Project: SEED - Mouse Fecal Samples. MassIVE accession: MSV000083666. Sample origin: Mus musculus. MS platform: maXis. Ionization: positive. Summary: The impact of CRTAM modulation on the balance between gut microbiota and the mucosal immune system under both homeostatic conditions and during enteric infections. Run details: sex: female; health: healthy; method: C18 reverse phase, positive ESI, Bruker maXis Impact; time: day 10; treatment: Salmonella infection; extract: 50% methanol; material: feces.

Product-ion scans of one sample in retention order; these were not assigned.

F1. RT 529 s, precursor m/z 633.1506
184.8887	20
193.0819	19
209.0729	31
223.0631	32
283.2675	27
329.2429	59
355.0668	29
356.0681	19
357.0648	66
629.4741	23
630.4104	27
630.4678	19
631.3709	19
631.4431	25
631.4858	23
633.1495	999

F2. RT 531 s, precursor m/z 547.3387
184.8862	37
252.8737	31
545.3998	55
547.3388	999

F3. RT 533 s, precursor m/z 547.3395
158.9620	376
184.8870	999
216.9214	534
298.3488	480
545.3884	435

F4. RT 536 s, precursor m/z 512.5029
88.0742	62
184.8880	91
228.2331	59
256.2616	999
257.2663	216
258.2658	44
274.2723	97
283.2621	890
284.2659	255
285.2737	40
311.2940	77
512.5049	873

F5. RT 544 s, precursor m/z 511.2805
102.0893	67
105.0687	54
142.9365	999
144.9342	58
184.8881	89
224.8807	67
256.2620	267
257.2665	70
283.2631	359
311.2948	51
312.3001	49
511.2778	49

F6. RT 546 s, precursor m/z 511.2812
142.9360	999
144.9315	53
184.8878	67
244.8420	30
256.2634	167
257.2614	41
283.2615	226
284.2611	51

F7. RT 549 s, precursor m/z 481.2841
184.8870	128
415.2702	45
481.2854	999

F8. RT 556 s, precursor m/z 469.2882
123.0412	52
123.0759	59
184.8880	120
200.9504	54
284.8087	55
401.2986	999
402.3050	185
403.3061	68
466.5376	80
467.3037	73

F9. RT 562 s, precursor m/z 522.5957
123.0419	41
128.9522	35
158.9587	49
184.8860	183
242.8432	47
270.3152	48
280.2603	41
298.3473	32
320.8576	34
481.2827	75
522.5964	999

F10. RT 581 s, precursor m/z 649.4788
90.9743	54
128.0293	58
158.9630	78
184.8856	90
218.9139	50
284.8094	58
310.8458	48
311.2934	59
320.8629	72
342.7739	59
378.8239	59
421.2650	205
562.4449	183
563.4393	83
587.5491	43
631.4744	47
632.4717	44
647.4152	55
647.5491	44
649.4764	999

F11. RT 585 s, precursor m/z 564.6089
158.9622	55
226.9485	65
281.2928	34
282.2799	147
310.3097	157
429.3300	999
430.3351	252
431.3390	34
564.6077	415

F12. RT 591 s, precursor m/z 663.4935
90.9765	18
110.0192	16
128.0289	36
128.9510	22
158.9612	36
175.0323	13
184.8880	23
193.0820	15
200.9517	28
216.9236	20
226.9501	36
252.8720	23
264.9304	12
311.2920	27
320.8571	32
334.2327	16
403.2634	28
421.2695	104
422.2691	45
429.3286	25
435.2867	14
457.3283	28
458.3276	19
495.2675	17
530.4749	12
576.4623	91
577.4603	25
578.4761	21
594.5040	46
595.5100	15
645.4864	30
646.4819	20
660.4525	16
660.6746	19
660.9225	12
663.4927	999

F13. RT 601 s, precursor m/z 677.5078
128.0308	22
200.9512	160
216.9189	62
226.9455	28
311.2997	24
336.9226	34
348.2505	40
435.2811	68
436.2855	49
441.3366	20
443.3478	86
444.3543	20
536.5012	20
538.5211	27
539.5159	19
590.4785	161
591.4821	47
659.5095	35
660.5040	20
675.4405	19
675.4922	20
677.5080	999

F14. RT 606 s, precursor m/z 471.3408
90.9730	59
104.9906	664
107.9630	51
128.9487	64
184.8857	75
200.9504	102
411.3210	209
412.3308	69
469.3137	80
469.3932	59
471.3405	999

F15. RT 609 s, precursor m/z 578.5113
107.9652	52
184.8871	156
216.9182	99
226.9491	94
252.8710	51
575.4171	72
576.4166	93
576.4642	148
578.5130	999

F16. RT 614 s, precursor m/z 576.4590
90.9726	56
158.9618	70
175.0320	47
184.8888	42
200.9512	107
216.9215	110
226.9495	54
244.9707	48
251.0813	45
282.2725	49
334.2378	102
515.4527	43
574.4890	45
576.4580	999

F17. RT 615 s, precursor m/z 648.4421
90.9756	35
158.9613	80
200.9510	35
206.8901	32
209.0768	30
216.9197	123
218.9215	66
226.9506	78
252.8734	35
310.8319	48
320.8644	43
342.8674	31
378.8228	44
645.4531	58
645.5076	40
648.4386	999

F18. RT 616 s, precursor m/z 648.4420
123.0396	33
158.9641	77
184.8904	28
216.9201	74
218.9183	29
226.9494	102
249.1134	20
457.3604	64
645.5103	40
648.4407	999

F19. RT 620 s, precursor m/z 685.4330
107.9650	46
158.9614	103
200.9490	79
216.9194	271
218.9227	83
226.9495	496
243.9395	62
311.2937	81
342.7707	60
412.7700	46
485.3568	232
486.3613	77
617.4452	50
682.1289	98
682.4617	252
682.8082	123
683.1363	101
683.4626	104
683.6319	58
685.4357	999

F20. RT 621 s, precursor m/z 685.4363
90.9749	51
123.0386	40
158.9606	70
200.9463	45
216.9195	284
218.9153	46
226.9496	247
243.9383	36
284.8130	42
289.1409	36
352.8973	37
354.8949	35
485.3619	52
682.1236	241
682.4617	426
682.7905	258
683.1282	100
683.4744	86
685.4348	999

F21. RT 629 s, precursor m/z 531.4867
90.9742	80
158.9630	130
184.8851	18
200.9480	61
226.9518	49
528.4961	17
529.4059	22
529.4571	25
531.4850	999

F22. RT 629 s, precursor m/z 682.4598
90.9742	205
158.9628	493
216.9222	663
218.9201	220
226.9490	999
237.1109	155
284.9133	142
311.2906	144
343.2211	113
412.8502	111
612.4600	178
679.4667	130
682.4650	667

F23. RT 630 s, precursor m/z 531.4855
64.9749	7
90.9744	38
158.9620	126
190.9164	8
200.9502	39
226.9486	56
529.4045	20
529.4565	8
531.4852	999

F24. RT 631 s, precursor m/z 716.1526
158.9626	387
200.9516	111
216.9209	658
218.9184	205
226.9508	595
310.9215	103
336.9274	98
342.8647	88
378.9133	125
446.8156	95
578.5167	190
716.1526	999

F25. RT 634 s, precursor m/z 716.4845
90.9749	84
158.9625	223
200.9489	86
216.9203	232
226.9495	221
243.9379	106
310.8344	76
310.9227	61
320.8589	63
378.9168	61
655.5836	85
713.4642	74
713.5632	72
713.6125	146
714.5581	69
716.4855	999

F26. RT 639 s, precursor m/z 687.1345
158.9614	68
181.0802	30
195.0963	26
200.9504	40
208.8863	25
216.9203	176
218.9162	83
226.9485	225
243.9386	28
352.8978	23
684.6351	22
685.3597	41
685.4367	716
685.5771	26
687.1345	999

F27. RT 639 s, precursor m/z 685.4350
90.9745	50
123.0383	37
158.9606	114
200.9497	59
216.9218	230
226.9491	343
243.9431	55
410.8576	43
683.4365	70
683.4971	45
685.4373	999

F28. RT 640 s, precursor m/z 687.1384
158.9624	148
200.9484	33
216.9208	162
218.9189	70
226.9490	282
685.4367	897
687.1351	999

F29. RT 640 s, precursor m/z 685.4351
90.9743	51
107.9621	51
123.0380	51
158.9643	85
200.9499	88
216.9215	307
218.9173	57
226.9497	315
243.9441	38
342.7675	37
619.4569	53
620.4512	39
683.4298	42
685.4373	999

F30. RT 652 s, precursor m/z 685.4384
90.9749	14
123.0400	5
158.9624	25
200.9519	7
216.9207	39
218.9212	21
226.9494	39
345.2338	6
352.8988	6
685.4355	999

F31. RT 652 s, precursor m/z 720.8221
90.9738	41
158.9614	38
216.9209	48
226.9494	135
685.4354	999
720.8239	140

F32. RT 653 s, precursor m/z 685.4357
685.4359	999

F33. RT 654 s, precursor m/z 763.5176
101.0691	999
158.9627	58
216.9221	102
218.9174	46
226.9474	232
352.8986	53
362.9198	31

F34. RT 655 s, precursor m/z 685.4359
685.4357	999

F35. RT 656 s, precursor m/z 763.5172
101.0684	999
102.0709	30
158.9614	147
200.9490	69
216.9207	282
218.9179	96
226.9492	511
352.8949	223
354.8886	36
362.9225	56
420.8817	98

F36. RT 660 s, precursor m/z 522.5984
80.9449	110
90.9756	99
158.9628	71
181.0813	57
184.9818	41
209.0750	46
216.9214	68
218.9194	43
226.9497	65
252.8756	97
252.9643	75
291.1593	55
323.1429	44
333.1649	35
481.2504	39
481.2883	60
522.5955	999

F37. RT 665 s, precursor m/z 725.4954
216.9201	49
226.9503	106
685.4371	999
686.4406	425
687.4426	77
725.4955	186

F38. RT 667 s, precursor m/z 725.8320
216.9196	31
226.9496	79
685.4372	999
686.4392	470
687.4456	125
725.8312	235

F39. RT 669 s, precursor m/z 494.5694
90.9748	324
121.0587	56
123.0389	99
158.9613	791
161.0141	52
162.9962	47
193.0771	57
195.0957	52
226.9498	256
237.1060	76
492.3198	52
494.5650	999

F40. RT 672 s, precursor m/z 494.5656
90.9745	358
123.0400	59
137.0518	51
158.9615	788
226.9483	648
269.2463	53
270.3158	57
295.1507	59
307.1427	49
494.5673	999
